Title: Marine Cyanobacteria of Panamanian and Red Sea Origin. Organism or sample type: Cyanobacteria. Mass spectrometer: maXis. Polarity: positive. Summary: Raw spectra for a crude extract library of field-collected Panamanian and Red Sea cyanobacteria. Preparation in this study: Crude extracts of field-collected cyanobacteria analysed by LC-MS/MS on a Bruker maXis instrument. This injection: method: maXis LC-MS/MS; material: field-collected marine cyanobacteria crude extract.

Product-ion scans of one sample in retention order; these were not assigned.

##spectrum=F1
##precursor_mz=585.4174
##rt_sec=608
# m/z 相対強度
123.082 112
151.071 101
242.113 120
291.193 169
310.137 101
421.255 120
567.392 107
583.313 80
583.396 170
585.410 999

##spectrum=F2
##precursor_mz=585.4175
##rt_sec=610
# m/z 相対強度
255.214 75
291.193 144
313.178 93
335.180 85
422.254 87
489.800 74
552.479 75
583.333 77
583.396 390
585.409 999

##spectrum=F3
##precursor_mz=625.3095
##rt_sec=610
# m/z 相対強度
163.108 121
503.243 141
535.273 200
553.279 274
581.311 406
582.311 211
622.412 133
622.496 133
623.376 186
625.303 999

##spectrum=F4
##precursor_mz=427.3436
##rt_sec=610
# m/z 相対強度
95.047 263
148.108 267
189.103 213
194.117 287
222.112 999
278.176 425
294.242 209
296.187 354
331.217 267
391.350 250

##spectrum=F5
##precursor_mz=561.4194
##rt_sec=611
# m/z 相対強度
291.194 207
292.198 74
293.210 34
301.217 35
543.398 50
544.425 35
559.124 70
559.305 36
559.391 177
561.412 999

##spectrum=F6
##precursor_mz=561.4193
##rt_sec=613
# m/z 相対強度
123.044 57
145.102 60
275.199 58
291.193 500
292.196 125
543.398 88
544.398 62
544.441 57
559.395 203
561.412 999

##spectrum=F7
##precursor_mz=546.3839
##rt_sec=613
# m/z 相対強度
147.116 494
179.073 911
207.062 423
225.077 982
243.093 364
377.198 523
437.210 541
489.323 641
543.370 400
546.377 999

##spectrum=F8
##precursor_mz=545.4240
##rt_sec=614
# m/z 相対強度
131.084 87
161.060 78
225.077 106
261.087 67
265.207 59
276.167 57
355.214 57
437.205 85
543.392 68
545.417 999

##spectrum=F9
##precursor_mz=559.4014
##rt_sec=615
# m/z 相対強度
107.088 115
161.092 93
177.129 130
291.193 532
292.194 91
293.212 94
305.166 79
418.686 80
557.382 85
559.395 999

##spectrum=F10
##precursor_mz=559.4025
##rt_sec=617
# m/z 相対強度
119.083 69
148.123 90
149.134 73
177.121 71
221.107 73
291.194 564
292.195 60
293.214 67
556.474 61
559.396 999

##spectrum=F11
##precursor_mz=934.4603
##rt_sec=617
# m/z 相対強度
231.088 76
349.161 78
359.220 72
603.378 98
930.524 72
931.483 86
931.529 73
931.602 98
932.570 74
934.450 999

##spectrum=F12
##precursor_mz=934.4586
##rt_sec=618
# m/z 相対強度
164.071 102
191.143 52
199.096 59
243.126 51
257.128 56
271.158 45
466.210 48
914.604 48
931.517 51
934.450 999

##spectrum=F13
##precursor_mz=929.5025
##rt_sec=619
# m/z 相対強度
121.102 175
164.071 501
165.070 240
217.077 175
271.122 277
364.173 209
379.195 184
537.386 507
600.430 194
929.495 999

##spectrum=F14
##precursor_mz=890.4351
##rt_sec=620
# m/z 相対強度
143.076 562
164.070 911
187.054 727
397.319 562
412.670 553
567.291 766
609.274 863
611.292 611
887.563 999
888.570 941

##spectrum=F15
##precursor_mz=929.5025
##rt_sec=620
# m/z 相対強度
95.103 447
140.113 349
164.070 999
339.188 362
345.211 362
537.394 631
538.398 374
549.501 362
593.282 398
927.602 417

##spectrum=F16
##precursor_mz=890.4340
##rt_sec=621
# m/z 相対強度
164.072 64
217.072 53
230.078 58
549.245 58
567.296 51
609.270 54
887.485 51
887.570 73
888.575 57
890.421 999

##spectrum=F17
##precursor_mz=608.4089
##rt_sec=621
# m/z 相対強度
91.055 67
161.062 65
280.235 74
315.194 80
327.221 131
411.253 68
589.535 104
590.591 69
606.390 106
608.400 999

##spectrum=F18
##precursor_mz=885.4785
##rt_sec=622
# m/z 相対強度
164.069 999
181.105 430
406.181 303
422.175 411
549.249 290
610.265 430
750.422 467
868.444 458
869.441 373
885.481 719

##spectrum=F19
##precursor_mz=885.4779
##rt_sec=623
# m/z 相対強度
164.071 999
230.079 133
290.100 141
339.212 129
566.264 130
608.260 157
609.274 196
610.277 224
869.426 145
885.467 666

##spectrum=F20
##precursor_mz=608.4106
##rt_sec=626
# m/z 相対強度
129.102 43
235.114 42
292.192 47
313.151 54
315.165 45
331.178 38
589.535 56
605.423 66
605.885 46
608.403 999

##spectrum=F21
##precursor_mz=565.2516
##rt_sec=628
# m/z 相対強度
293.206 117
420.227 169
463.168 104
493.257 134
503.241 340
504.248 112
521.252 120
537.249 132
563.428 244
565.245 999

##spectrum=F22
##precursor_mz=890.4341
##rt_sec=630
# m/z 相対強度
173.045 16
217.072 16
230.077 16
231.083 14
261.098 17
275.111 15
318.131 15
406.185 16
609.273 15
890.424 999

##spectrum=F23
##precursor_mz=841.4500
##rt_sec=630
# m/z 相対強度
140.105 178
164.071 999
231.087 264
464.209 214
523.085 203
705.367 228
824.413 328
837.597 196
839.521 182
841.445 660

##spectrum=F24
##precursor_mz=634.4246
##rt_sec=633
# m/z 相対強度
421.243 300
504.240 240
507.275 344
535.269 585
552.274 529
561.250 463
579.261 324
621.265 318
632.488 269
634.419 999

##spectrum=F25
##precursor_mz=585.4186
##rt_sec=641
# m/z 相対強度
117.074 66
215.141 67
291.196 332
308.193 83
317.209 522
318.214 111
319.222 99
333.204 90
583.407 100
585.413 999

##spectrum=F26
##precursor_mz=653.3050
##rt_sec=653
# m/z 相対強度
422.251 98
465.227 161
466.237 107
503.242 77
535.271 100
549.291 92
552.271 164
553.274 83
579.251 123
653.297 999

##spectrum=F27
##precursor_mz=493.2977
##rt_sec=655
# m/z 相対強度
393.206 79
394.206 56
395.225 48
427.913 37
437.238 45
461.270 95
479.262 51
491.321 58
491.491 44
493.291 999

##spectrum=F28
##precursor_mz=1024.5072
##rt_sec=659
# m/z 相対強度
164.071 91
278.275 62
292.194 47
463.251 51
463.307 70
493.291 101
514.348 55
546.384 51
1020.536 83
1024.501 999

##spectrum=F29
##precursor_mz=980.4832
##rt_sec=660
# m/z 相対強度
230.078 156
246.073 70
463.311 138
464.313 84
465.324 82
493.297 79
494.295 66
976.536 82
978.608 62
980.470 999

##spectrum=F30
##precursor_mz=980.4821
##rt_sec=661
# m/z 相対強度
173.044 65
318.126 53
399.258 49
494.299 69
841.524 55
861.440 60
976.520 128
977.659 47
978.700 47
980.468 999
